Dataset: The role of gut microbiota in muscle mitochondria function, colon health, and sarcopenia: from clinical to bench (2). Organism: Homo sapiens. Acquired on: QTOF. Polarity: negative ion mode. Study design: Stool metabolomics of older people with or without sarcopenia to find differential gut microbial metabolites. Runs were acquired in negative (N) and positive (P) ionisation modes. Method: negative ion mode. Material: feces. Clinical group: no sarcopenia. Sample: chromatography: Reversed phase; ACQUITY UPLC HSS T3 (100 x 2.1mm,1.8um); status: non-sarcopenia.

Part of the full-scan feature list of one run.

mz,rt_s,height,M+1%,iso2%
304.025,145,3.9e2,-,-
85.066,145,9.6e2,-,-
257.933,145,9.0e2,-,-
291.912,145,6.6e2,-,-
200.030,146,1.2e3,-,-
187.061,146,9.5e2,-,-
185.045,147,4.1e2,-,-
194.046,147,3.9e2,-,-
157.087,147,4.8e2,-,-
115.041,147,3.6e2,-,-
165.056,147,2.4e2,-,-
269.066,148,7.1e2,-,-
450.145,148,5.7e2,-,-
513.140,149,3.6e2,-,-
173.081,149,2.5e2,-,-
181.050,149,7.0e2,-,-
214.880,149,4.4e2,-,-
179.057,150,1.3e3,-,-
99.045,150,6.4e2,-,-
282.070,150,2.8e2,-,-
258.052,151,8.1e2,-,-
269.151,151,5.8e2,-,-
222.077,151,5.5e2,-,-
174.020,151,3.7e2,-,-
203.091,151,3.2e2,-,-
143.071,152,1.5e3,-,-
172.098,152,1.4e3,-,-
101.061,152,1.3e3,-,-
280.075,152,7.5e2,-,-
188.035,153,1.2e3,-,-
453.198,153,8.7e2,-,-
324.064,153,4.5e2,-,-
245.895,154,3.4e2,-,-
263.141,155,3.0e2,-,-
271.083,155,6.0e2,-,-
335.124,155,4.3e2,-,-
384.934,155,4.1e2,-,-
324.023,156,1.1e3,-,-
281.114,156,4.2e2,-,-
97.960,156,2.7e2,-,-
211.047,156,3.7e2,-,-
427.036,157,9.3e2,-,-
217.852,157,2.8e2,-,-
243.172,157,6.7e2,-,-
287.023,158,5.4e2,-,-
119.037,158,2.9e2,-,-
184.881,158,2.7e2,-,-
207.089,159,6.4e2,-,-
109.030,160,4.2e2,-,-
238.072,160,6.3e2,-,-
368.098,161,4.3e2,-,-
167.071,161,8.9e2,-,-
319.925,162,6.8e2,-,-
317.928,162,6.4e2,-,-
215.084,162,4.8e2,-,-
124.891,162,3.8e2,-,-
169.077,163,9.1e2,-,-
203.093,163,3.7e2,-,-
145.051,163,8.7e2,-,-
295.129,163,7.8e2,-,-
166.866,163,3.2e2,-,-
287.023,164,6.6e2,-,-
259.072,164,4.5e2,-,-
232.975,164,4.4e2,-,-
393.893,164,3.3e2,-,-
289.071,164,5.4e2,-,-
276.099,165,4.6e2,-,-
365.134,165,7.4e2,-,-
130.943,166,3.2e2,-,-
983.989,166,2.6e2,-,-
243.172,166,1.2e3,-,-
197.903,166,3.3e2,-,-
353.195,167,6.1e2,-,-
181.050,167,7.1e2,-,-
291.988,167,3.2e2,-,-
137.061,168,1.1e3,-,-
170.884,168,5.9e2,-,-
241.108,168,3.3e2,-,-
310.066,169,5.1e2,-,-
343.198,169,4.3e2,-,-
308.069,169,1.6e3,-,-
199.098,169,5.0e2,-,-
121.029,170,1.3e3,-,-
165.020,170,9.8e2,-,-
101.061,170,8.1e2,-,-
201.113,170,3.0e2,-,-
145.051,170,1.4e3,-,-
136.077,170,8.0e2,-,-
213.076,170,5.8e2,-,-
94.030,170,5.2e2,-,-
316.187,170,3.8e2,-,-
224.056,171,9.2e2,-,-
189.858,171,5.4e2,-,-
185.082,171,3.2e2,-,-
243.124,171,4.5e2,-,-
245.093,172,8.6e2,-,-
571.184,172,6.0e2,-,-
187.098,172,4.7e2,-,-
195.773,172,4.0e2,-,-
300.192,172,3.5e2,-,-
285.091,172,3.3e2,-,-
233.102,172,4.9e2,-,-
358.198,172,4.2e2,-,-
955.969,172,2.6e2,-,-
243.897,173,5.0e2,-,-
217.851,173,3.9e2,-,-
197.903,173,3.3e2,-,-
117.020,173,3.0e2,-,-
203.886,173,3.9e2,-,-
409.149,174,4.2e2,-,-
313.049,175,1.0e3,-,-
356.124,175,8.4e2,-,-
192.958,175,7.2e2,-,-
145.862,175,4.3e2,-,-
323.161,175,5.8e2,-,-
362.164,175,2.5e2,-,-
232.119,176,1.7e3,-,-
215.083,176,1.4e3,-,-
146.083,176,1.3e3,-,-
268.094,176,5.5e2,-,-
356.982,176,3.9e2,-,-
393.892,176,3.1e2,-,-
230.139,176,4.6e2,-,-
396.176,177,5.8e2,-,-
216.034,177,5.2e2,-,-
195.933,177,4.6e2,-,-
162.056,177,9.3e2,-,-
263.056,177,7.9e2,-,-
160.040,177,3.7e2,-,-
983.990,178,2.8e2,-,-
181.014,178,4.9e2,-,-
281.856,178,4.4e2,-,-
279.859,178,4.2e2,-,-
158.847,178,3.5e2,-,-
119.018,179,1.3e3,-,-
201.077,179,6.7e2,-,-
236.093,179,5.4e2,-,-
201.023,179,3.5e2,-,-
557.204,179,7.2e2,-,-
119.037,179,2.7e2,-,-
209.949,180,6.0e2,-,-
243.171,180,9.4e2,-,-
329.100,181,4.2e2,-,-
307.894,181,4.0e2,-,-
124.017,181,4.9e2,-,-
164.837,182,1.4e3,-,-
82.071,182,4.6e2,-,-
137.025,182,3.7e2,-,-
268.059,182,1.1e3,-,-
285.134,182,1.0e3,-,-
347.917,182,8.8e2,-,-
261.089,182,7.9e2,-,-
303.031,182,7.5e2,-,-
409.202,182,6.9e2,-,-
385.954,182,6.6e2,-,-
241.041,182,6.1e2,-,-
265.084,182,6.1e2,-,-
387.952,182,5.6e2,-,-
341.071,182,4.4e2,-,-
367.170,182,4.4e2,-,-
263.103,182,3.6e2,-,-
403.935,182,3.3e2,-,-
117.020,182,2.7e2,-,-
182.076,183,1.6e3,-,-
437.108,183,3.6e2,-,-
348.109,183,9.3e2,-,-
323.901,184,5.7e2,-,-
160.042,184,4.0e2,-,-
447.205,184,3.7e2,-,-
321.904,184,1.7e3,-,-
181.049,184,1.2e3,-,-
285.928,184,1.2e3,-,-
178.051,184,8.7e2,-,-
95.050,184,5.9e2,-,-
349.048,184,4.0e2,-,-
363.119,185,1.0e3,-,-
243.124,185,8.0e2,-,-
185.108,185,7.4e2,-,-
116.051,185,7.3e2,-,-
260.008,185,5.8e2,-,-
259.118,185,4.5e2,-,-
279.014,185,4.4e2,-,-
244.042,185,3.8e2,-,-
287.056,185,3.7e2,-,-
255.232,185,2.6e2,-,-
142.066,185,5.1e2,-,-
169.049,185,3.6e2,-,-
129.056,185,3.6e2,-,-
333.098,185,3.1e2,-,-
245.034,186,6.0e2,-,-
273.125,186,5.5e2,-,-
421.114,186,8.0e2,-,-
109.030,187,7.8e2,-,-
107.051,187,6.5e2,-,-
311.881,187,7.7e2,-,-
313.878,187,6.5e2,-,-
237.124,187,5.5e2,-,-
231.033,187,5.1e2,-,-
146.966,188,1.1e3,-,-
168.103,188,6.1e2,-,-
